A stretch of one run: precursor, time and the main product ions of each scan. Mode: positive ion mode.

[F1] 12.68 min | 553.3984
263.200 1
313.182 16
314.184 3
315.180 1
536.508 1
550.630 1
551.629 1
553.391 100

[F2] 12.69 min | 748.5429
182.085 6
211.060 7
214.153 6
217.105 10
228.087 9
330.156 8
340.205 10
424.271 8
442.277 7
554.404 6
575.351 6
614.308 6
688.516 9
689.521 7
709.378 7
744.559 7
745.531 12
745.738 6
746.530 6
746.631 9
746.744 8
748.535 100

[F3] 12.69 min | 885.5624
160.076 9
313.178 11
469.304 9
476.267 8
547.233 22
548.247 15
549.248 10
589.238 9
590.229 7
592.259 11
606.249 12
607.255 67
608.169 6
608.257 35
609.267 13
610.259 7
775.525 9
882.551 8
882.793 8
883.546 8
883.635 11
885.551 100

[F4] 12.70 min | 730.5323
189.093 11
205.090 12
207.101 14
217.087 17
233.082 37
235.096 33
251.092 15
261.077 32
269.101 13
279.089 100
280.091 19
297.096 32
353.160 16
449.217 12
561.342 31
562.344 12
618.396 15
621.360 18
673.466 61
674.463 16
728.505 12
730.523 70

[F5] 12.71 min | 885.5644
105.001 5
133.087 4
146.117 5
151.088 4
160.081 5
535.274 11
547.240 26
548.239 15
549.242 13
553.404 5
575.227 4
589.251 5
591.261 9
606.247 14
607.257 100
608.259 45
609.268 25
610.272 8
775.548 8
882.578 5
883.644 5
885.555 71

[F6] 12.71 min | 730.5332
205.086 19
207.101 26
217.090 13
233.081 34
235.098 15
239.095 17
251.092 28
261.078 29
279.087 99
280.091 14
297.097 44
298.101 12
305.169 12
353.162 13
561.343 50
562.344 15
617.404 17
618.396 16
621.359 23
673.466 83
674.466 15
730.524 100

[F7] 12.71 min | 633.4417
102.125 10
108.083 5
111.122 8
173.049 7
336.233 5
357.313 5
377.323 7
409.182 25
410.183 5
411.259 7
465.246 9
521.308 25
522.313 16
523.311 5
549.243 7
615.396 6
630.468 10
630.530 8
630.579 8
631.430 21
631.582 7
633.433 100

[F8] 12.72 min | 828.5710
118.125 28
260.161 21
288.165 52
293.097 21
295.116 21
334.164 36
335.171 50
352.184 27
356.151 28
374.161 31
392.180 23
536.276 26
656.420 26
658.430 23
659.432 20
716.438 30
718.454 20
719.471 27
768.539 100
770.555 43
771.565 30
825.655 31

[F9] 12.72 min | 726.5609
189.091 21
205.088 24
207.100 24
233.081 68
234.145 22
244.146 27
279.087 100
297.096 21
340.209 25
353.158 43
409.223 31
512.365 31
539.345 24
554.417 23
595.419 22
596.427 33
616.386 42
618.397 31
651.485 28
666.527 35
704.548 22
723.769 23

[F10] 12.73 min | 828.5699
122.095 10
260.164 12
284.171 5
302.174 6
306.172 6
307.177 6
316.152 6
328.152 11
334.162 27
335.169 6
352.172 6
374.161 25
656.417 6
658.426 5
716.437 9
718.452 6
768.536 29
769.536 15
770.555 14
771.552 12
826.805 6
828.560 100

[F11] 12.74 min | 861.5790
128.107 6
146.118 12
146.141 6
150.121 9
168.070 6
271.100 7
305.101 7
329.239 6
333.098 11
351.110 9
483.175 6
689.417 17
690.416 14
746.487 7
801.548 14
802.551 7
857.655 9
858.610 11
859.494 7
859.609 14
859.775 8
861.569 100

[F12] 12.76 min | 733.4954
193.086 4
205.086 6
233.081 17
234.083 5
239.092 7
251.092 8
261.077 9
279.087 36
280.089 9
289.146 5
294.134 3
297.096 13
417.300 3
449.211 4
561.339 8
621.360 4
673.468 14
674.467 5
713.580 4
730.525 13
731.524 13
733.487 100

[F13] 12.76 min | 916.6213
314.171 12
321.134 12
332.186 6
333.094 6
360.183 10
361.178 4
372.180 4
378.191 10
379.197 6
382.164 7
400.178 4
591.255 6
796.575 4
797.561 6
804.491 4
854.569 6
855.598 4
856.591 16
857.597 7
913.620 7
914.599 37
916.613 100

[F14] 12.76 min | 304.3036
212.236 8
304.301 100

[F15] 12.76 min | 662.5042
124.107 5
152.109 4
185.016 4
225.041 7
308.182 5
336.178 5
337.169 9
354.189 3
380.255 4
420.310 20
421.322 4
438.246 7
439.239 3
506.980 4
550.365 21
551.373 14
659.473 17
659.569 3
660.480 8
660.543 6
660.577 6
662.496 100

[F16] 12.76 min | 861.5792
105.070 10
146.117 16
161.102 7
233.079 7
305.100 9
333.096 10
334.093 8
395.122 7
402.191 7
577.283 7
636.367 7
689.426 17
690.422 7
749.435 8
801.545 25
802.549 15
858.615 18
858.725 7
859.591 10
859.637 11
859.675 12
861.567 100

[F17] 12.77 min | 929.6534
99.079 9
118.124 12
122.097 14
122.119 8
201.115 8
210.112 8
262.103 11
305.178 12
322.187 8
323.105 10
388.321 8
451.244 10
452.251 9
520.242 11
549.255 12
563.373 13
817.565 13
869.622 46
870.642 21
926.664 19
927.691 11
929.646 100

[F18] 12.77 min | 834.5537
128.106 11
231.099 9
249.109 10
259.094 10
260.167 9
277.106 20
278.108 9
295.118 45
296.125 10
334.165 22
335.167 9
337.133 8
599.379 8
601.362 10
719.467 14
770.552 10
771.562 8
773.516 8
830.574 72
831.583 100
832.587 51
834.547 51

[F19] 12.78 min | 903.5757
503.248 25
504.248 9
521.256 14
522.262 5
537.251 28
538.258 74
539.261 26
547.235 5
565.248 68
566.250 24
567.253 6
581.278 17
606.251 9
607.260 28
608.260 13
624.259 6
625.269 89
626.271 35
627.275 12
885.555 9
886.558 8
903.566 100

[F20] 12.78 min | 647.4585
147.046 2
149.060 1
193.050 3
211.060 4
229.072 3
262.256 2
286.146 2
304.154 2
322.163 2
363.183 1
405.187 2
423.203 4
424.202 2
461.251 2
475.302 2
479.261 1
518.370 1
535.325 13
536.330 5
631.613 1
645.507 2
647.452 100

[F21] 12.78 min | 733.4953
193.086 5
205.088 9
215.075 7
233.081 13
239.093 14
251.092 6
261.078 8
279.088 30
280.089 7
294.136 8
297.098 11
298.104 8
391.282 7
392.282 5
477.321 9
561.337 8
621.364 7
673.465 13
674.468 6
730.524 36
731.524 16
733.488 100

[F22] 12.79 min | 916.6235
303.129 5
314.176 8
315.174 8
321.138 11
332.187 6
340.152 5
342.169 8
360.178 8
361.185 10
378.191 19
381.154 8
382.170 5
591.261 9
684.452 12
744.463 7
854.571 8
856.595 11
857.608 10
912.631 7
913.624 9
914.600 41
916.614 100

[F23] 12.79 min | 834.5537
231.103 15
233.118 8
249.110 12
261.116 8
277.107 15
288.163 12
295.120 38
296.129 9
306.174 8
317.161 8
334.165 28
337.141 8
352.178 10
719.462 12
721.480 8
770.561 9
771.554 13
772.562 9
830.576 83
831.584 100
832.590 56
834.546 53

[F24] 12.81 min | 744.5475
122.097 10
249.116 5
251.089 8
262.142 5
280.145 7
290.140 5
308.154 6
460.266 6
462.271 6
495.278 7
520.295 9
521.284 6
630.395 11
632.409 13
632.464 5
633.419 7
634.416 5
684.518 6
687.472 6
741.553 5
742.522 41
744.541 100

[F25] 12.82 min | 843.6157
217.102 27
218.105 13
323.162 25
366.151 12
407.274 12
426.243 13
435.286 17
503.245 46
504.249 20
521.246 16
537.357 12
565.249 76
566.249 24
671.454 12
761.608 12
782.563 12
783.581 29
840.829 13
841.589 15
841.690 26
841.835 12
843.604 100

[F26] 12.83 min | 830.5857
242.151 6
260.165 7
270.148 7
277.107 9
288.158 9
295.118 18
296.121 5
306.167 11
316.155 5
332.147 4
334.164 20
352.173 5
598.401 5
656.409 5
658.431 8
718.445 6
768.537 6
770.550 18
771.556 12
772.560 5
828.555 39
830.574 100

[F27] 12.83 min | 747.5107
122.096 15
205.083 33
206.093 10
223.095 20
233.082 15
234.152 12
251.093 100
252.095 27
253.103 13
269.102 22
520.284 14
575.350 43
576.361 12
632.405 19
633.413 16
635.380 20
687.479 39
688.481 12
743.527 15
744.539 88
745.541 62
745.676 12

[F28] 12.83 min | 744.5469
118.120 7
122.096 7
205.086 28
223.097 13
233.080 17
251.092 71
252.093 8
269.099 7
463.227 12
520.289 8
575.350 21
576.360 7
630.395 14
631.409 14
632.412 18
635.374 14
684.510 7
687.474 15
688.492 8
742.520 65
742.709 12
744.538 100

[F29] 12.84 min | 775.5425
132.042 4
146.116 14
167.073 4
183.063 6
217.143 4
261.240 4
462.417 4
464.310 4
514.439 3
551.279 3
551.352 3
552.285 4
663.406 8
664.409 5
771.573 3
771.747 5
772.759 6
773.410 10
773.503 5
773.573 5
773.675 6
775.531 100

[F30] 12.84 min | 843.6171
122.095 15
217.102 15
323.160 8
341.173 7
407.286 8
418.261 8
503.239 21
504.244 13
521.252 11
565.244 30
585.446 10
626.417 10
671.475 9
731.488 7
783.586 31
784.586 22
840.631 8
840.829 13
841.601 9
841.690 32
841.826 9
843.605 100

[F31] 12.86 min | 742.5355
161.096 6
187.074 5
205.085 22
223.099 12
233.081 15
251.091 100
252.094 16
269.104 32
308.148 9
317.173 9
381.229 11
460.271 5
463.232 6
518.267 8
553.375 10
572.396 5
575.356 26
630.395 17
632.412 8
635.378 14
684.516 8
687.481 26

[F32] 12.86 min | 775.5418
104.112 5
146.118 12
149.132 5
150.127 4
261.180 3
551.289 4
552.289 8
645.411 3
663.407 20
664.406 13
666.498 10
771.578 6
771.625 10
771.745 4
772.596 3
772.766 5
773.416 3
773.586 12
773.771 4
775.535 100

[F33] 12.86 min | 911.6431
314.179 9
332.181 16
348.142 9
358.167 9
360.180 12
382.159 12
390.202 11
415.227 19
416.224 10
477.313 9
572.389 16
573.399 11
574.213 9
575.263 11
591.259 9
739.486 9
749.505 12
852.633 10
907.675 15
908.617 9
908.673 9
911.633 100

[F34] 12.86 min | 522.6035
65.096 7
109.100 11
121.106 7
149.131 7
242.250 13
262.254 44
263.258 17
264.268 24
280.266 15
282.288 7
298.351 10
447.306 7
487.450 8
504.479 36
505.478 24
506.494 19
507.488 12
507.539 10
519.513 7
520.483 8
520.586 7
522.597 100

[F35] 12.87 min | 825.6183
146.121 21
242.156 22
270.149 16
288.159 33
306.171 26
316.156 35
328.154 16
332.149 29
333.152 19
334.164 100
335.166 15
346.165 27
352.184 43
598.419 24
658.430 41
710.532 17
718.455 23
768.538 28
770.550 61
771.553 18
822.527 16
823.570 15

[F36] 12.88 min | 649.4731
149.061 5
167.071 6
177.054 4
195.065 11
213.076 34
214.079 4
305.169 7
365.194 6
423.199 10
424.200 5
425.212 4
477.318 12
478.320 4
535.325 16
536.331 6
537.339 11
538.338 6
589.444 16
590.449 5
591.451 3
647.446 51
649.464 100

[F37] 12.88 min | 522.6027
108.080 5
121.096 4
131.086 5
133.100 6
153.101 5
242.243 6
262.251 16
263.253 9
264.271 4
270.313 6
282.278 15
297.713 6
298.349 5
311.286 4
451.219 5
486.464 7
504.475 8
505.479 6
506.486 16
507.494 10
520.595 9
522.596 100

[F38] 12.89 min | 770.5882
146.118 38
251.091 35
261.075 19
269.099 35
325.094 28
333.206 23
337.272 20
381.154 25
381.236 34
382.221 29
551.271 21
623.420 25
663.408 68
727.527 21
767.558 20
767.633 22
767.699 23
768.521 27
768.580 37
768.622 25
768.746 46
770.580 100

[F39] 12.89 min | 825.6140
242.152 26
260.163 31
267.084 26
269.101 31
270.146 31
288.157 50
332.150 27
334.164 100
350.163 28
390.200 43
477.321 52
486.290 50
636.442 29
656.412 27
658.422 56
768.533 32
770.549 96
822.624 29
822.782 40
823.557 28
823.619 37
823.797 31

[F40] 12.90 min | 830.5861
231.104 5
259.096 7
270.146 6
277.106 12
288.158 5
295.117 12
306.170 6
332.148 5
334.165 12
335.168 5
350.161 5
352.172 6
486.278 5
658.429 5
719.469 7
768.534 5
770.551 15
771.554 6
772.562 6
827.598 5
828.556 23
830.574 100

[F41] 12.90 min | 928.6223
122.094 3
128.108 3
210.109 4
280.172 4
298.183 3
323.109 3
324.120 3
326.173 7
344.182 8
354.165 5
372.177 11
390.190 13
391.189 4
756.465 6
757.473 4
808.572 5
868.585 13
869.600 6
870.599 3
925.651 4
926.663 10
928.610 100

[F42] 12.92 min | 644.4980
139.081 19
165.052 25
193.049 23
195.065 16
211.060 31
212.068 16
213.076 26
235.056 16
253.068 15
303.151 19
343.212 16
363.185 16
383.205 22
423.198 21
424.198 15
477.322 15
535.321 100
536.327 45
587.432 28
631.623 16
641.336 36
644.488 45

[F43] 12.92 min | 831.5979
249.113 10
259.096 14
277.108 40
278.112 12
286.143 10
288.160 12
295.119 44
306.168 9
332.153 13
334.166 33
656.411 12
658.421 14
718.448 9
719.466 30
720.473 11
768.538 12
770.550 29
771.556 18
774.525 12
828.559 29
829.572 31
831.587 100

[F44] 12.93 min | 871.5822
146.117 100
147.121 9
150.127 8
322.090 3
414.106 3
520.250 5
532.240 4
533.255 21
534.260 7
535.261 6
565.298 4
591.260 41
592.265 30
593.275 38
594.282 13
595.287 4
701.369 6
868.538 4
868.673 4
869.560 25
869.857 4
871.574 65

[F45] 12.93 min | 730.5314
187.071 11
207.136 9
208.134 17
222.163 10
234.081 9
250.142 28
251.091 10
271.109 8
293.170 51
294.142 11
341.209 9
349.241 10
356.173 8
378.287 8
382.230 14
446.342 14
727.631 9
728.367 10
728.545 11
728.599 10
728.638 13
730.524 100

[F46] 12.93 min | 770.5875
128.109 20
135.116 16
145.059 17
146.118 31
217.082 18
271.113 20
274.242 22
308.153 18
495.283 17
511.292 18
623.421 18
645.397 17
663.409 37
697.554 17
750.585 19
766.511 21
767.534 23
767.615 31
767.731 16
768.637 21
768.703 17
770.580 100

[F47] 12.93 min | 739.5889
233.080 22
244.135 35
251.091 66
252.097 21
262.147 23
269.102 100
278.140 20
290.138 52
305.175 25
306.133 36
308.149 76
381.227 44
382.228 33
460.266 23
572.394 55
630.390 25
632.409 23
682.507 24
684.516 75
736.765 27
737.486 21
737.770 23

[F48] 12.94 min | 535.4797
265.271 60
276.263 49
281.299 83
282.280 59
283.263 56
337.807 72
393.239 99
427.430 60
435.252 59
447.224 81
502.201 52
506.238 41
507.279 100
516.485 42
532.260 51
532.327 57
532.469 60
533.384 95
533.479 53

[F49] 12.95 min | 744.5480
187.074 7
205.086 12
215.069 7
223.097 7
233.082 30
251.092 70
252.094 11
269.103 65
270.106 7
308.148 16
463.231 7
572.393 19
575.357 13
627.459 8
632.412 12
635.376 9
684.516 20
685.521 13
687.480 23
688.481 7
742.523 13
744.539 100

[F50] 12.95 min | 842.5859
118.122 8
122.097 10
146.118 5
282.148 6
300.160 13
318.169 16
328.154 9
346.164 26
347.169 6
364.173 10
503.247 9
504.247 5
521.253 5
565.245 15
566.241 7
670.431 8
730.443 5
731.446 5
782.553 14
783.555 5
840.831 4
842.576 100

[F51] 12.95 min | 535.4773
195.119 41
277.217 31
282.275 94
306.822 32
393.233 27
453.772 27
462.219 37
493.233 32
518.501 40
532.462 100
532.840 32
533.255 34
533.463 54

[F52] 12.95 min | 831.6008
108.078 7
128.109 6
145.099 4
221.083 6
249.113 8
259.096 7
267.086 6
277.108 11
278.111 7
288.161 5
295.117 17
333.151 5
334.165 9
352.176 5
382.159 5
656.409 6
719.464 18
770.547 6
771.544 5
828.557 24
829.594 37
831.590 100

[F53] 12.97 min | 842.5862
254.152 4
272.164 6
282.148 5
300.159 13
301.162 3
318.169 12
319.174 3
328.154 9
346.165 46
347.169 6
364.174 7
365.178 3
503.240 6
565.241 7
587.352 4
670.427 10
722.523 3
730.450 7
782.550 15
783.560 11
839.606 3
842.574 100

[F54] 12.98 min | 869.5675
146.118 41
147.120 8
318.182 5
460.926 5
474.114 5
477.315 6
531.248 5
532.244 5
533.259 12
534.258 5
559.242 5
591.259 100
592.262 54
593.274 35
594.270 18
865.608 5
865.654 5
866.547 5
866.649 9
867.517 8
867.561 7
867.688 9

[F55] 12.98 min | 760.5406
122.062 31
124.090 34
165.135 34
167.078 31
262.144 48
282.147 38
364.154 36
365.172 36
424.173 36
548.387 68
606.466 44
648.404 36
649.380 37
650.462 42
651.453 32
756.533 47
756.744 34
757.026 49
757.568 100
757.756 32
758.574 83
758.732 35

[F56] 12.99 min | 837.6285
254.152 14
272.163 16
277.105 18
282.146 25
300.161 35
301.158 12
318.173 33
328.152 48
346.164 100
347.167 21
364.176 38
476.296 28
610.407 18
670.423 31
722.522 17
730.449 23
782.555 56
783.555 19
833.543 42
833.607 14
834.548 33
835.549 19

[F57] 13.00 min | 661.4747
151.075 2
179.071 7
189.054 2
197.081 3
207.064 7
225.077 17
226.079 2
265.070 2
325.089 2
377.192 8
419.202 2
437.216 9
438.217 2
489.318 6
549.342 29
550.344 10
551.346 2
601.445 6
602.445 2
658.500 2
659.497 2
661.466 100

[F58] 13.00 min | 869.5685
146.118 23
222.163 3
231.085 4
279.086 4
364.399 3
524.744 3
531.234 6
533.256 11
534.259 3
551.519 3
591.260 71
592.262 49
593.267 23
594.268 6
865.642 4
866.557 6
866.635 4
867.548 6
867.594 3
867.681 4
867.816 4
869.559 100

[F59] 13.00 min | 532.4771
213.164 39
447.229 31
453.786 41
516.473 46
529.384 38
530.384 100
530.535 33

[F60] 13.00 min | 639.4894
118.061 6
127.042 6
133.062 5
151.074 16
161.057 12
179.070 35
189.051 9
197.082 24
207.064 16
225.076 100
226.080 17
235.110 6
243.084 11
266.122 6
337.205 9
355.212 19
394.257 6
461.247 7
467.336 36
468.348 7
548.565 6
636.647 12

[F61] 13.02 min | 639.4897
121.063 10
133.065 6
151.079 6
152.075 6
161.060 12
179.069 29
181.096 5
189.054 9
197.081 24
207.065 40
225.076 100
226.078 18
227.086 8
243.085 19
244.088 8
264.124 10
282.135 7
337.202 8
355.209 39
356.214 16
467.338 34
468.342 12

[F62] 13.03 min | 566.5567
196.207 13
208.206 65
209.209 12
226.216 13
236.237 19
237.241 4
252.269 9
264.268 56
265.271 11
278.285 4
282.278 5
283.279 5
284.294 5
292.296 6
320.332 6
530.527 20
531.529 10
547.485 4
548.540 100
549.539 50
550.545 16
564.427 5

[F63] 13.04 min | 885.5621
146.119 19
426.106 12
428.096 15
477.224 11
531.236 31
536.240 12
547.234 19
548.245 19
549.245 30
559.235 21
560.245 15
591.261 100
592.259 36
593.272 21
607.248 25
608.262 45
609.274 70
610.268 15
711.360 11
869.565 15
882.516 34
883.532 14

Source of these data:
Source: Cyanobacteria
Acquired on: maXis
Preparation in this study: Crude extracts of field-collected cyanobacteria analysed by LC-MS/MS on a Bruker maXis instrument.
Method: maXis LC-MS/MS
Material: field-collected marine cyanobacteria crude extract
Data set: Marine Cyanobacteria of Panamanian and Red Sea Origin
